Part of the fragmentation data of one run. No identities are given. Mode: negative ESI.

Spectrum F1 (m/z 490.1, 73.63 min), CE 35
| m/z | rel. int. |
|---|---|
| 454.2 | 100 |

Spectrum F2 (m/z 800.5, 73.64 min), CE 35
| m/z | rel. int. |
|---|---|
| 740.5 | 100 |

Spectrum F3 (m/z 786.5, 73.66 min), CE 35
| m/z | rel. int. |
|---|---|
| 283.4 | 4 |
| 417.3 | 5 |
| 419.3 | 13 |
| 699.4 | 100 |

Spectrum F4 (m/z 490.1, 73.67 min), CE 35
| m/z | rel. int. |
|---|---|
| 454.2 | 100 |

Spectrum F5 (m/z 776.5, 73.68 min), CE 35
| m/z | rel. int. |
|---|---|
| 687.7 | 10 |
| 716.5 | 25 |
| 717.5 | 100 |

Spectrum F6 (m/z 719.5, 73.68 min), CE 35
| m/z | rel. int. |
|---|---|
| 659.5 | 100 |

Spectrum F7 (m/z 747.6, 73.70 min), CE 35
| m/z | rel. int. |
|---|---|
| 687.9 | 22 |
| 688.6 | 100 |

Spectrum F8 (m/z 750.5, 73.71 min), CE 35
| m/z | rel. int. |
|---|---|
| 690.5 | 26 |
| 691.5 | 100 |

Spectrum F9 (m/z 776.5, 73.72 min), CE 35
| m/z | rel. int. |
|---|---|
| 716.5 | 100 |

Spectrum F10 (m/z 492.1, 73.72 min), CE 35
| m/z | rel. int. |
|---|---|
| 454.2 | 52 |
| 455.5 | 41 |
| 456.2 | 100 |

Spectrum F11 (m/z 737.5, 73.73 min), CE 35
| m/z | rel. int. |
|---|---|
| 687.6 | 100 |

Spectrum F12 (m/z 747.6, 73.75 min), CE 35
| m/z | rel. int. |
|---|---|
| 687.6 | 100 |

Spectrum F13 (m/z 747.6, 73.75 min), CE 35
| m/z | rel. int. |
|---|---|
| 687.6 | 40 |
| 688.6 | 100 |

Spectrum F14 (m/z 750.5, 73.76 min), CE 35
| m/z | rel. int. |
|---|---|
| 690.6 | 54 |
| 691.5 | 100 |

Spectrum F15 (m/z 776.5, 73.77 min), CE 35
| m/z | rel. int. |
|---|---|
| 716.5 | 100 |

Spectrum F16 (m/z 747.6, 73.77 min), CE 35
| m/z | rel. int. |
|---|---|
| 688.8 | 28 |
| 689.7 | 100 |

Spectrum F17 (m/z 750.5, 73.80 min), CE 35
| m/z | rel. int. |
|---|---|
| 689.7 | 62 |
| 690.5 | 100 |

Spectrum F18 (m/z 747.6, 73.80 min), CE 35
| m/z | rel. int. |
|---|---|
| 687.6 | 100 |

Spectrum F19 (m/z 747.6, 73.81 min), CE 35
| m/z | rel. int. |
|---|---|
| 687.6 | 17 |
| 688.6 | 100 |

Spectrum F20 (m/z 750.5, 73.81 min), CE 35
| m/z | rel. int. |
|---|---|
| 690.5 | 31 |
| 691.5 | 100 |

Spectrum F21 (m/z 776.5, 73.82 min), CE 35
| m/z | rel. int. |
|---|---|
| 716.4 | 100 |

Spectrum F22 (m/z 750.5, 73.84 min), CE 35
| m/z | rel. int. |
|---|---|
| 689.8 | 45 |
| 690.5 | 100 |

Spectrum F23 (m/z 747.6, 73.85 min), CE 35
| m/z | rel. int. |
|---|---|
| 687.6 | 100 |

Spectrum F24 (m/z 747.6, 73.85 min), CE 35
| m/z | rel. int. |
|---|---|
| 689.5 | 100 |

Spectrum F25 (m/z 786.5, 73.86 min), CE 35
| m/z | rel. int. |
|---|---|
| 283.4 | 8 |
| 415.3 | 5 |
| 417.3 | 6 |
| 419.3 | 15 |
| 420.5 | 5 |
| 699.5 | 100 |
| 700.4 | 71 |

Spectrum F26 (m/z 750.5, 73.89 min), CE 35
| m/z | rel. int. |
|---|---|
| 689.0 | 5 |
| 689.8 | 48 |
| 690.5 | 100 |

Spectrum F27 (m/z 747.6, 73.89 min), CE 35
| m/z | rel. int. |
|---|---|
| 688.5 | 8 |
| 689.6 | 100 |

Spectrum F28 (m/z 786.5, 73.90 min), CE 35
| m/z | rel. int. |
|---|---|
| 283.4 | 6 |
| 415.3 | 6 |
| 417.4 | 6 |
| 419.3 | 14 |
| 420.3 | 5 |
| 699.4 | 100 |
| 700.5 | 45 |

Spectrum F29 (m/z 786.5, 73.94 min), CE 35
| m/z | rel. int. |
|---|---|
| 283.4 | 6 |
| 415.3 | 5 |
| 417.3 | 6 |
| 419.3 | 17 |
| 420.4 | 7 |
| 699.5 | 100 |
| 700.4 | 73 |

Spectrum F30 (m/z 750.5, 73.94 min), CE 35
| m/z | rel. int. |
|---|---|
| 690.5 | 7 |
| 691.6 | 23 |
| 692.5 | 100 |

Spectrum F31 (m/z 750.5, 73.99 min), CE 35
| m/z | rel. int. |
|---|---|
| 690.4 | 9 |
| 691.5 | 58 |
| 692.5 | 100 |

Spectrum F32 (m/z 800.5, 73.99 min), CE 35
| m/z | rel. int. |
|---|---|
| 740.0 | 11 |
| 740.6 | 100 |

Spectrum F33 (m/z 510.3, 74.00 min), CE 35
| m/z | rel. int. |
|---|---|
| 450.3 | 100 |

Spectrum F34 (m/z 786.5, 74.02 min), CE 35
| m/z | rel. int. |
|---|---|
| 281.3 | 5 |
| 283.3 | 5 |
| 415.3 | 4 |
| 417.3 | 4 |
| 419.3 | 15 |
| 699.4 | 100 |

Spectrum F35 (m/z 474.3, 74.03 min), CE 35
| m/z | rel. int. |
|---|---|
| 277.2 | 100 |

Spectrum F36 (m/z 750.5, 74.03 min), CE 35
| m/z | rel. int. |
|---|---|
| 690.8 | 6 |
| 691.5 | 32 |
| 692.6 | 100 |

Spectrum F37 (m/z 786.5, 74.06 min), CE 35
| m/z | rel. int. |
|---|---|
| 283.3 | 8 |
| 417.2 | 6 |
| 419.3 | 12 |
| 699.5 | 100 |

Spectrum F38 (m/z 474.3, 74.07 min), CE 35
| m/z | rel. int. |
|---|---|
| 277.3 | 100 |

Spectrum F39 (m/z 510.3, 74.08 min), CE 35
| m/z | rel. int. |
|---|---|
| 450.3 | 100 |

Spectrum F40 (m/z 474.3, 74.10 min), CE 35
| m/z | rel. int. |
|---|---|
| 277.2 | 100 |

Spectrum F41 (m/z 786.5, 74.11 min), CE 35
| m/z | rel. int. |
|---|---|
| 283.4 | 5 |
| 417.3 | 5 |
| 419.4 | 12 |
| 437.4 | 4 |
| 699.4 | 100 |

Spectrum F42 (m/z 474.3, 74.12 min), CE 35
| m/z | rel. int. |
|---|---|
| 277.3 | 76 |
| 278.2 | 100 |

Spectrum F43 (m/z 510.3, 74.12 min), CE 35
| m/z | rel. int. |
|---|---|
| 450.4 | 100 |

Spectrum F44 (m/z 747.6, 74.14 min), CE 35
| m/z | rel. int. |
|---|---|
| 687.8 | 20 |
| 688.6 | 100 |

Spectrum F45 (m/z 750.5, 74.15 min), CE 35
| m/z | rel. int. |
|---|---|
| 690.5 | 88 |
| 691.5 | 100 |

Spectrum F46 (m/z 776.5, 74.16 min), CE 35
| m/z | rel. int. |
|---|---|
| 716.4 | 100 |

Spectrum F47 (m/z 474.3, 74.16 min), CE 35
| m/z | rel. int. |
|---|---|
| 277.3 | 100 |
| 278.3 | 64 |

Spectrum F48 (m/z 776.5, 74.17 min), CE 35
| m/z | rel. int. |
|---|---|
| 311.2 | 4 |
| 687.6 | 14 |
| 716.8 | 32 |
| 717.5 | 100 |

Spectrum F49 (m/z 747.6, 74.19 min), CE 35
| m/z | rel. int. |
|---|---|
| 687.6 | 100 |

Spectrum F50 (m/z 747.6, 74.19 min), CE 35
| m/z | rel. int. |
|---|---|
| 687.7 | 24 |
| 688.7 | 100 |

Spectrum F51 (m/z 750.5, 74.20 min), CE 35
| m/z | rel. int. |
|---|---|
| 690.5 | 91 |
| 691.4 | 100 |

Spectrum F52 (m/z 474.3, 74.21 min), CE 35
| m/z | rel. int. |
|---|---|
| 277.3 | 100 |
| 278.3 | 79 |

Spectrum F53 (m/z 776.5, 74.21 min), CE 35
| m/z | rel. int. |
|---|---|
| 716.4 | 100 |

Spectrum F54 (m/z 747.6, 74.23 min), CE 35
| m/z | rel. int. |
|---|---|
| 687.6 | 100 |

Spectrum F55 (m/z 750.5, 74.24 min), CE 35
| m/z | rel. int. |
|---|---|
| 689.8 | 56 |
| 690.5 | 100 |

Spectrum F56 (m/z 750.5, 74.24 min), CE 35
| m/z | rel. int. |
|---|---|
| 690.5 | 100 |
| 691.5 | 99 |

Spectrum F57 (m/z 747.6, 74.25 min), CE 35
| m/z | rel. int. |
|---|---|
| 687.8 | 30 |
| 688.6 | 100 |

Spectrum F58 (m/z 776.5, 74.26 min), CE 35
| m/z | rel. int. |
|---|---|
| 716.5 | 100 |

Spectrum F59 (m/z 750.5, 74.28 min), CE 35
| m/z | rel. int. |
|---|---|
| 689.7 | 32 |
| 690.5 | 100 |

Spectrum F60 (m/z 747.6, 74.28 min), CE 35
| m/z | rel. int. |
|---|---|
| 687.6 | 100 |

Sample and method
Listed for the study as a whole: food metagenome, blank sample
Instrument: LTQ-FT (Thermo Fisher Scientific)
Sample: organism: food metagenome; food: Bread
Dataset: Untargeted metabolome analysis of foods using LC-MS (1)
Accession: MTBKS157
